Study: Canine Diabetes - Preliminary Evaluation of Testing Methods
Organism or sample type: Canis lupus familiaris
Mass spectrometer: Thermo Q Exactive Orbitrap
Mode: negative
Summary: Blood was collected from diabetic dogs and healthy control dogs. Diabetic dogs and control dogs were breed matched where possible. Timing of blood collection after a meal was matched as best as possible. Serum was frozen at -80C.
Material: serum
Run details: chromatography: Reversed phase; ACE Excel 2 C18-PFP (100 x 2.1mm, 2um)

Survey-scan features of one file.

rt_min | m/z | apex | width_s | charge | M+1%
0.95 | 305.012 | 8.8e4 | 3 | - | -
0.95 | 237.025 | 8.3e4 | 3 | - | -
0.95 | 318.080 | 7.5e4 | 2 | - | -
0.95 | 311.062 | 3.2e5 | 2 | 1 | 12
0.95 | 219.015 | 1.4e5 | 3 | - | -
0.95 | 292.031 | 7.8e4 | 3 | - | -
0.95 | 111.009 | 1.4e5 | 3 | - | -
0.95 | 247.063 | 1.4e5 | 3 | - | -
0.95 | 277.995 | 8.9e4 | 3 | - | -
0.96 | 155.046 | 4.3e5 | 2 | 1 | 7
0.96 | 88.899 | 9.0e4 | 2 | - | -
0.96 | 151.007 | 1.5e5 | 4 | - | -
0.96 | 194.049 | 1.0e5 | 2 | - | -
0.96 | 241.081 | 1.7e5 | 2 | - | -
0.96 | 217.046 | 1.2e5 | 3 | - | -
0.97 | 89.075 | 1.0e5 | 3 | - | -
0.97 | 285.070 | 7.5e4 | 2 | - | -
0.97 | 98.949 | 2.2e5 | 3 | - | -
0.97 | 188.002 | 1.9e5 | 2 | - | -
0.97 | 307.054 | 1.3e5 | 2 | - | -
0.98 | 102.019 | 4.6e5 | 3 | - | -
0.98 | 231.012 | 1.7e5 | 5 | - | -
0.98 | 278.063 | 1.1e5 | 3 | - | -
0.98 | 88.901 | 8.6e4 | 2 | - | -
0.98 | 231.052 | 7.8e4 | 3 | - | -
0.98 | 182.057 | 1.1e5 | 3 | - | -
0.98 | 100.946 | 8.7e4 | 3 | - | -
0.98 | 188.068 | 1.7e5 | 3 | - | -
0.99 | 196.028 | 3.0e5 | 3 | 1 | 6
0.99 | 280.104 | 3.1e5 | 3 | 1 | 12
0.99 | 195.811 | 3.0e5 | 6 | - | -
0.99 | 176.994 | 1.4e5 | 5 | - | -
0.99 | 370.099 | 1.4e5 | 2 | 1 | 13
0.99 | 187.022 | 3.0e5 | 4 | - | -
0.99 | 217.016 | 8.6e4 | 3 | - | -
0.99 | 248.993 | 7.5e4 | 4 | - | -
1.00 | 183.004 | 9.9e4 | 2 | - | -
1.00 | 155.874 | 7.8e4 | 6 | - | -
1.00 | 83.013 | 1.3e5 | 26 | - | -
1.00 | 139.015 | 8.6e4 | 2 | - | -
1.01 | 158.021 | 5.0e5 | 2 | 1 | 5
1.01 | 291.022 | 4.9e5 | 2 | 1 | 7
1.01 | 115.015 | 4.0e5 | 3 | 1 | 3
1.01 | 269.123 | 8.0e4 | 2 | - | -
1.01 | 118.051 | 2.1e5 | 3 | - | -
1.01 | 135.971 | 1.3e5 | 3 | - | -
1.01 | 204.980 | 1.2e5 | 12 | - | -
1.02 | 256.991 | 2.9e5 | 3 | 1 | 9
1.02 | 112.937 | 1.1e5 | 3 | - | -
1.02 | 190.072 | 1.7e5 | 3 | - | -
1.02 | 198.936 | 1.2e5 | 12 | - | -
1.02 | 255.822 | 7.5e4 | 6 | - | -
1.03 | 197.808 | 3.5e5 | 6 | - | -
1.03 | 146.939 | 1.7e5 | 12 | - | -
1.03 | 199.011 | 1.5e5 | 2 | - | -
1.03 | 199.805 | 1.7e5 | 6 | - | -
1.03 | 89.075 | 9.7e4 | 2 | - | -
1.03 | 257.819 | 7.4e4 | 6 | - | -
1.04 | 190.928 | 2.5e5 | 12 | - | -
1.04 | 89.010 | 2.1e5 | 13 | - | -
1.04 | 126.020 | 5.1e5 | 4 | 1 | 6
1.04 | 234.025 | 1.5e5 | 3 | - | -
1.04 | 212.017 | 7.4e4 | 3 | - | -
1.04 | 88.899 | 9.0e4 | 2 | - | -
1.04 | 180.900 | 7.4e4 | 15 | - | -
1.05 | 164.947 | 1.8e5 | 19 | - | -
1.05 | 256.007 | 9.2e4 | 3 | - | -
1.05 | 128.010 | 7.9e4 | 3 | - | -
1.06 | 115.004 | 3.6e5 | 4 | - | -
1.06 | 244.991 | 1.9e5 | 3 | - | -
1.06 | 298.917 | 1.8e5 | 7 | - | -
1.06 | 264.965 | 1.1e5 | 4 | - | -
1.07 | 152.996 | 3.7e5 | 2 | 1 | 5
1.07 | 214.033 | 7.9e4 | 3 | - | -
1.07 | 100.988 | 1.4e5 | 17 | - | -
1.07 | 233.011 | 8.9e4 | 2 | - | -
1.07 | 293.081 | 2.5e5 | 3 | 1 | 12
1.08 | 88.966 | 1.9e5 | 9 | - | -
1.08 | 222.008 | 1.4e5 | 4 | - | -
1.08 | 418.903 | 1.4e5 | 14 | - | -
1.08 | 139.051 | 8.9e4 | 2 | - | -
1.08 | 89.075 | 1.0e5 | 1 | - | -
1.08 | 126.987 | 1.4e5 | 3 | - | -
1.08 | 351.056 | 1.1e5 | 3 | 1 | 17
1.09 | 196.073 | 4.3e5 | 3 | 1 | 10
1.09 | 263.052 | 1.3e5 | 3 | 1 | 24
1.09 | 247.093 | 3.2e5 | 3 | 1 | 12
1.09 | 84.990 | 1.5e5 | 19 | - | -
1.10 | 225.044 | 4.2e5 | 2 | 1 | 11
1.10 | 147.049 | 9.3e4 | 4 | - | -
1.10 | 156.975 | 6.4e5 | 20 | 1 | 4
1.10 | 226.918 | 1.1e5 | 10 | - | -
1.10 | 270.010 | 9.0e4 | 3 | - | -
1.10 | 189.004 | 8.8e4 | 4 | - | -
1.10 | 191.020 | 5.8e5 | 3 | 1 | 9
1.10 | 175.025 | 5.6e5 | 2 | 1 | 8
1.10 | 131.035 | 4.6e5 | 3 | 1 | 6
1.10 | 114.020 | 3.9e5 | 3 | 1 | 7
1.10 | 146.961 | 2.1e5 | 16 | - | -
1.10 | 242.943 | 1.5e5 | 10 | - | -
1.10 | 96.009 | 1.2e5 | 4 | - | -
1.10 | 158.847 | 1.2e5 | 4 | - | -
1.10 | 97.004 | 1.2e5 | 4 | - | -
1.10 | 217.029 | 1.0e5 | 3 | - | -
1.10 | 251.973 | 9.3e4 | 3 | - | -
1.10 | 112.004 | 7.7e4 | 22 | - | -
1.11 | 262.002 | 3.2e5 | 3 | - | -
1.11 | 160.061 | 2.6e5 | 2 | 1 | 8
1.11 | 132.995 | 2.6e5 | 3 | - | -
1.11 | 246.029 | 2.4e5 | 3 | 1 | 9
1.11 | 148.955 | 2.4e5 | 4 | - | -
1.11 | 170.871 | 1.1e5 | 2 | - | -
1.11 | 184.059 | 9.4e4 | 3 | - | -
1.11 | 210.972 | 9.0e4 | 4 | - | -
1.11 | 293.031 | 7.6e4 | 2 | - | -
1.11 | 100.988 | 1.3e5 | 2 | - | -
1.11 | 259.986 | 8.5e4 | 4 | - | -
1.12 | 172.940 | 2.0e5 | 13 | - | -
1.12 | 193.017 | 2.8e5 | 2 | 1 | 9
1.12 | 163.061 | 2.5e5 | 3 | 1 | 8
1.12 | 180.973 | 2.2e5 | 12 | - | -
1.12 | 250.986 | 1.2e5 | 1 | - | -
1.12 | 248.960 | 1.2e5 | 3 | - | -
1.13 | 222.936 | 1.3e5 | 12 | - | -
1.13 | 233.028 | 1.3e5 | 2 | - | -
1.13 | 176.993 | 1.2e5 | 2 | - | -
1.13 | 240.928 | 9.2e4 | 12 | - | -
1.13 | 226.978 | 9.2e4 | 2 | - | -
1.13 | 293.049 | 8.7e4 | 3 | - | -
1.13 | 187.022 | 2.8e5 | 2 | 1 | 4
1.13 | 231.012 | 1.8e5 | 2 | - | -
1.13 | 248.993 | 1.0e5 | 2 | - | -
1.13 | 275.038 | 9.0e4 | 3 | - | -
1.13 | 103.004 | 3.5e5 | 7 | - | -
1.13 | 215.104 | 9.5e4 | 2 | - | -
1.14 | 218.946 | 3.6e5 | 15 | - | -
1.14 | 145.062 | 2.0e5 | 3 | - | -
1.14 | 130.051 | 1.7e5 | 2 | - | -
1.14 | 150.963 | 9.6e4 | 14 | - | -
1.14 | 159.005 | 8.6e4 | 2 | - | -
1.15 | 203.067 | 1.4e5 | 4 | - | -
1.15 | 198.936 | 9.6e4 | 2 | - | -
1.15 | 308.073 | 8.6e4 | 2 | - | -
1.16 | 169.062 | 3.5e5 | 2 | 1 | 9
1.16 | 208.954 | 9.0e4 | 2 | - | -
1.16 | 111.020 | 2.2e5 | 3 | - | -
1.16 | 298.917 | 1.7e5 | 2 | - | -
1.16 | 314.897 | 1.0e5 | 13 | - | -
1.17 | 155.010 | 6.2e5 | 3 | - | -
1.17 | 275.052 | 8.6e4 | 2 | - | -
1.17 | 161.009 | 2.3e5 | 3 | - | -
1.17 | 323.028 | 1.1e5 | 2 | - | -
1.17 | 178.920 | 8.4e4 | 3 | - | -
1.17 | 235.039 | 6.5e5 | 2 | 1 | 11
1.17 | 146.046 | 4.1e5 | 3 | - | -
1.17 | 115.040 | 1.9e5 | 12 | - | -
1.17 | 158.046 | 1.6e5 | 4 | - | -
1.17 | 203.104 | 1.2e5 | 1 | - | -
1.17 | 217.012 | 1.2e5 | 1 | - | -
1.17 | 158.015 | 1.0e5 | 4 | - | -
1.17 | 160.918 | 7.6e4 | 4 | - | -
1.17 | 258.059 | 7.4e4 | 3 | - | -
1.18 | 220.976 | 1.9e5 | 4 | - | -
1.18 | 74.024 | 1.7e5 | 3 | - | -
1.18 | 251.077 | 1.6e5 | 4 | - | -
1.18 | 174.088 | 1.0e5 | 2 | - | -
1.18 | 148.007 | 7.5e4 | 1 | - | -
1.18 | 89.111 | 5.1e5 | 1 | - | -
1.18 | 148.980 | 2.9e5 | 6 | - | -
1.18 | 228.049 | 1.2e5 | 3 | - | -
1.18 | 375.022 | 1.0e5 | 3 | - | -
1.18 | 89.075 | 9.5e4 | 1 | - | -
1.18 | 308.038 | 8.4e4 | 1 | - | -
1.18 | 270.944 | 1.4e5 | 5 | - | -
1.18 | 202.978 | 1.1e5 | 2 | - | -
1.18 | 268.978 | 8.9e4 | 4 | - | -
1.19 | 88.936 | 4.4e5 | 1 | - | -
1.19 | 306.998 | 2.7e5 | 5 | - | -
1.19 | 100.988 | 1.7e5 | 8 | - | -
1.19 | 129.017 | 5.7e5 | 5 | - | -
1.20 | 323.007 | 1.0e5 | 4 | - | -
1.20 | 160.025 | 7.5e4 | 1 | - | -
1.20 | 178.994 | 2.8e5 | 5 | - | -
1.20 | 203.043 | 9.5e4 | 3 | - | -
1.20 | 262.972 | 4.2e5 | 6 | - | -
1.20 | 306.962 | 2.1e5 | 6 | - | -
1.20 | 330.996 | 1.5e5 | 5 | - | -
1.20 | 281.027 | 9.9e4 | 1 | - | -
1.20 | 231.031 | 9.1e4 | 3 | - | -
1.21 | 224.023 | 4.1e5 | 2 | - | -
1.21 | 203.014 | 3.6e5 | 4 | - | -
1.21 | 269.088 | 3.1e5 | 4 | - | -
1.21 | 232.939 | 2.5e5 | 5 | - | -
1.21 | 258.096 | 2.4e5 | 3 | - | -
1.21 | 203.104 | 1.9e5 | 1 | - | -
1.21 | 126.998 | 1.6e5 | 2 | - | -
1.21 | 117.039 | 1.4e5 | 2 | - | -
1.21 | 168.041 | 1.1e5 | 2 | - | -
1.21 | 93.008 | 1.1e5 | 452 | - | -
1.21 | 180.060 | 1.1e5 | 2 | - | -
1.21 | 90.992 | 6.0e5 | 326 | - | -
1.21 | 208.974 | 5.5e5 | 5 | - | -
1.21 | 244.991 | 4.0e5 | 3 | - | -
1.21 | 253.094 | 3.5e5 | 2 | - | -
1.21 | 221.012 | 2.4e5 | 2 | - | -
1.21 | 245.027 | 1.5e5 | 1 | - | -
1.21 | 144.030 | 1.4e5 | 4 | - | -
1.21 | 228.996 | 1.2e5 | 1 | - | -
1.21 | 267.072 | 7.6e4 | 3 | - | -
1.21 | 307.034 | 5.2e5 | 4 | - | -
1.21 | 125.001 | 4.0e5 | 3 | - | -
1.21 | 188.949 | 2.8e5 | 7 | - | -
1.21 | 115.020 | 2.2e5 | 4 | - | -
1.21 | 193.035 | 2.2e5 | 2 | - | -
1.21 | 115.004 | 2.1e5 | 2 | - | -
1.21 | 313.004 | 1.2e5 | 4 | - | -
1.21 | 117.019 | 6.5e5 | 3 | - | -
1.21 | 71.013 | 4.6e5 | 3 | - | -
1.21 | 243.059 | 3.2e5 | 1 | - | -
1.21 | 264.966 | 2.7e5 | 4 | - | -
1.21 | 128.035 | 2.3e5 | 4 | - | -
1.21 | 188.056 | 2.0e5 | 1 | - | -
1.21 | 167.023 | 1.9e5 | 2 | - | -
1.21 | 303.131 | 1.9e5 | 2 | - | -
1.21 | 210.088 | 1.6e5 | 1 | - | -
1.21 | 173.093 | 1.5e5 | 1 | - | -
1.22 | 96.969 | 6.4e5 | 25 | - | -
1.22 | 278.124 | 5.4e5 | 2 | 1 | 7
1.22 | 188.093 | 1.9e5 | 1 | - | -
1.22 | 148.007 | 1.6e5 | 1 | - | -
1.22 | 199.033 | 1.2e5 | 1 | - | -
1.22 | 350.952 | 1.0e5 | 2 | - | -
1.22 | 368.119 | 1.8e5 | 1 | - | -
1.22 | 154.062 | 1.5e5 | 1 | - | -
1.22 | 234.135 | 1.4e5 | 1 | - | -
1.22 | 307.078 | 1.1e5 | 1 | - | -
1.22 | 243.023 | 1.0e5 | 1 | - | -
1.22 | 313.051 | 9.7e4 | 3 | - | -
1.22 | 269.025 | 1.7e5 | 5 | - | -
1.22 | 324.093 | 1.4e5 | 2 | - | -
1.22 | 278.980 | 1.3e5 | 6 | - | -
1.22 | 224.999 | 1.3e5 | 7 | - | -
1.22 | 173.009 | 1.2e5 | 2 | - | -
1.22 | 197.022 | 8.4e4 | 1 | - | -
1.22 | 242.078 | 8.0e4 | 1 | - | -
1.23 | 232.975 | 3.9e5 | 5 | - | -
1.23 | 92.007 | 2.0e5 | 31 | - | -
1.23 | 132.030 | 1.3e5 | 10 | - | -
1.23 | 238.083 | 1.2e5 | 2 | - | -
1.23 | 208.983 | 1.2e5 | 5 | - | -
1.23 | 265.094 | 8.4e4 | 2 | - | -
1.23 | 112.999 | 2.9e5 | 618 | - | -
1.24 | 130.015 | 1.8e5 | 12 | - | -
1.24 | 290.068 | 8.1e4 | 2 | - | -
1.25 | 218.982 | 6.2e5 | 7 | 1 | 7
1.25 | 169.062 | 1.9e5 | 3 | - | -
1.25 | 222.936 | 1.3e5 | 18 | - | -
1.25 | 180.050 | 9.3e4 | 2 | - | -
1.25 | 196.957 | 8.7e4 | 2 | - | -
1.25 | 164.836 | 2.5e5 | 14 | - | -
1.25 | 98.024 | 1.8e5 | 36 | - | -
1.25 | 113.989 | 1.7e5 | 5 | - | -
1.25 | 286.970 | 8.8e4 | 3 | - | -
1.25 | 145.014 | 2.1e5 | 4 | - | -
1.25 | 247.057 | 1.8e5 | 2 | - | -
1.25 | 132.868 | 1.3e5 | 5 | - | -
1.25 | 134.865 | 1.1e5 | 6 | - | -
1.25 | 112.004 | 8.6e4 | 8 | - | -
1.26 | 72.992 | 6.6e5 | 42 | - | -
1.26 | 88.004 | 3.3e5 | 15 | - | -
1.26 | 165.023 | 2.8e5 | 2 | 1 | 4
1.26 | 103.015 | 1.9e5 | 20 | - | -
1.26 | 82.971 | 1.2e5 | 16 | - | -
1.26 | 299.086 | 9.9e4 | 2 | - | -
1.26 | 133.051 | 5.7e5 | 2 | 1 | 7
1.26 | 118.015 | 2.1e5 | 10 | - | -
1.26 | 82.954 | 8.3e4 | 3 | - | -
1.27 | 277.067 | 4.9e5 | 2 | 1 | 10
1.27 | 232.903 | 2.9e5 | 294 | - | -
1.27 | 299.049 | 2.0e5 | 2 | 1 | 6
1.27 | 198.936 | 1.7e5 | 31 | - | -
1.27 | 146.028 | 1.3e5 | 3 | - | -
1.27 | 223.046 | 9.0e4 | 6 | - | -
1.27 | 174.041 | 7.5e4 | 2 | - | -
1.27 | 84.009 | 1.3e5 | 10 | - | -
1.27 | 152.978 | 1.3e5 | 30 | - | -
1.27 | 245.031 | 9.2e4 | 2 | - | -
1.27 | 317.030 | 8.4e4 | 2 | - | -
1.27 | 178.884 | 1.2e5 | 18 | - | -
1.27 | 178.977 | 7.9e4 | 8 | - | -
1.28 | 110.025 | 7.9e4 | 27 | - | -
1.28 | 175.024 | 9.6e4 | 3 | - | -
1.29 | 195.811 | 2.3e5 | 6 | - | -
1.29 | 199.805 | 1.3e5 | 6 | - | -
1.29 | 217.119 | 1.9e5 | 3 | 1 | 13
1.29 | 91.028 | 9.3e4 | 4 | - | -
1.30 | 192.034 | 2.8e5 | 4 | - | -
1.30 | 197.808 | 2.5e5 | 5 | - | -
1.30 | 157.037 | 8.2e4 | 3 | - | -
1.30 | 246.042 | 1.2e5 | 2 | - | -
1.31 | 146.046 | 3.1e5 | 3 | 1 | 4
1.31 | 100.988 | 1.2e5 | 3 | - | -
1.31 | 163.025 | 9.0e4 | 6 | - | -
1.32 | 221.030 | 2.8e5 | 4 | - | -
1.32 | 257.819 | 1.0e5 | 5 | - | -
1.32 | 351.057 | 3.9e5 | 4 | 1 | 14
1.32 | 255.822 | 9.4e4 | 4 | - | -
1.33 | 180.034 | 1.1e5 | 5 | - | -
1.33 | 145.025 | 1.0e5 | 4 | - | -
1.34 | 169.018 | 8.5e4 | 5 | - | -
1.34 | 291.083 | 6.2e5 | 3 | 1 | 12
1.34 | 245.078 | 4.4e5 | 3 | 1 | 11
1.35 | 335.073 | 2.6e5 | 3 | 1 | 14
1.35 | 111.020 | 4.8e5 | 3 | 1 | 5
1.35 | 144.030 | 4.4e5 | 4 | 1 | 6
1.35 | 92.007 | 1.9e5 | 15 | - | -
1.36 | 281.054 | 2.6e5 | 4 | - | -
1.36 | 283.051 | 8.0e4 | 4 | 1 | 11
1.36 | 104.954 | 9.4e4 | 31 | - | -
1.37 | 88.899 | 9.6e4 | 3 | - | -
1.38 | 164.039 | 1.6e5 | 8 | - | -
1.38 | 100.988 | 1.5e5 | 5 | - | -
1.39 | 221.940 | 1.2e5 | 18 | - | -
1.39 | 216.031 | 3.6e5 | 3 | 1 | 7
1.39 | 278.001 | 1.6e5 | 3 | - | -
1.40 | 89.075 | 9.3e4 | 2 | - | -
1.40 | 153.030 | 1.8e5 | 3 | - | -
1.41 | 311.050 | 2.5e5 | 3 | 1 | 15
1.41 | 341.028 | 2.5e5 | 3 | 1 | 14
1.41 | 305.062 | 8.7e4 | 4 | - | -
1.41 | 301.021 | 8.2e4 | 3 | - | -
1.41 | 174.041 | 5.1e5 | 3 | 1 | 7
1.41 | 355.039 | 1.5e5 | 3 | 1 | 8
1.41 | 373.020 | 7.8e4 | 3 | - | -
1.42 | 88.966 | 1.9e5 | 7 | - | -
1.43 | 92.928 | 8.3e4 | 29 | - | -
1.44 | 204.087 | 3.6e5 | 4 | 1 | 11
1.44 | 150.042 | 1.6e5 | 3 | - | -
1.45 | 144.923 | 7.5e4 | 18 | - | -
1.47 | 197.808 | 2.3e5 | 4 | - | -
1.47 | 195.811 | 1.9e5 | 4 | - | -
1.47 | 199.805 | 1.3e5 | 4 | - | -
1.47 | 257.819 | 1.3e5 | 4 | - | -
1.47 | 255.822 | 1.3e5 | 5 | - | -
1.48 | 146.939 | 1.9e5 | 32 | - | -
1.48 | 88.965 | 2.1e5 | 8 | - | -
1.49 | 240.928 | 1.0e5 | 30 | - | -
1.50 | 298.917 | 2.7e5 | 18 | - | -
1.51 | 278.980 | 7.7e4 | 10 | - | -
1.51 | 135.012 | 1.0e5 | 3 | - | -
1.53 | 164.927 | 2.3e5 | 29 | - | -
1.53 | 191.020 | 1.1e5 | 5 | - | -
1.54 | 386.082 | 4.4e5 | 3 | 1 | 13
1.54 | 406.147 | 2.3e5 | 3 | 1 | 26
1.54 | 334.089 | 2.2e5 | 3 | - | -
1.54 | 430.071 | 2.0e5 | 4 | - | -
1.54 | 416.062 | 1.8e5 | 4 | 1 | 21
1.54 | 242.943 | 1.7e5 | 21 | - | -
1.54 | 335.083 | 1.1e5 | 3 | 1 | 8
1.54 | 346.089 | 5.3e5 | 3 | 1 | 12
1.54 | 391.063 | 4.9e5 | 4 | 1 | 18
1.54 | 301.068 | 4.0e5 | 3 | 1 | 13
1.54 | 591.190 | 2.8e5 | 3 | 1 | 30
1.54 | 390.079 | 2.5e5 | 3 | - | -
1.54 | 316.079 | 1.7e5 | 3 | 1 | 15
1.54 | 166.924 | 8.6e4 | 25 | - | -
1.54 | 373.100 | 7.5e4 | 3 | - | -
1.55 | 300.084 | 2.7e5 | 3 | 1 | 15
1.55 | 408.089 | 2.4e5 | 3 | 1 | 17
1.55 | 340.076 | 1.9e5 | 3 | 1 | 15
1.55 | 347.073 | 1.3e5 | 3 | - | -
1.55 | 119.035 | 1.2e5 | 5 | - | -
1.55 | 581.162 | 1.0e5 | 2 | 1 | 27
1.55 | 399.034 | 8.1e4 | 3 | 1 | 30
1.55 | 256.094 | 8.1e4 | 3 | - | -
1.55 | 100.988 | 1.8e5 | 19 | - | -
1.55 | 202.072 | 8.6e4 | 3 | - | -
1.55 | 84.009 | 7.3e4 | 52 | - | -
1.56 | 92.007 | 2.1e5 | 40 | - | -
1.56 | 238.049 | 1.1e5 | 2 | - | -
1.56 | 134.054 | 1.3e5 | 4 | - | -
1.56 | 440.142 | 1.1e5 | 2 | 1 | 23
1.57 | 123.056 | 4.6e5 | 3 | 1 | 6
1.57 | 167.046 | 3.0e5 | 3 | - | -
1.57 | 121.041 | 1.4e5 | 3 | - | -
1.57 | 201.038 | 1.1e5 | 5 | - | -
1.57 | 235.034 | 8.4e4 | 2 | - | -
1.57 | 288.084 | 3.2e5 | 3 | - | -
1.57 | 257.042 | 7.5e4 | 3 | - | -
1.58 | 139.051 | 6.4e5 | 3 | - | -
1.58 | 242.078 | 3.2e5 | 3 | 1 | 10
1.58 | 144.078 | 1.3e5 | 3 | - | -
1.59 | 88.966 | 1.9e5 | 5 | - | -
1.61 | 173.987 | 3.5e5 | 3 | 1 | 5
1.61 | 257.819 | 1.3e5 | 10 | - | -
1.62 | 197.007 | 1.2e5 | 4 | 1 | 8
1.62 | 88.899 | 9.4e4 | 2 | - | -
1.62 | 89.075 | 1.2e5 | 2 | - | -
1.62 | 89.077 | 9.5e4 | 1 | - | -
1.63 | 89.010 | 2.2e5 | 4 | - | -
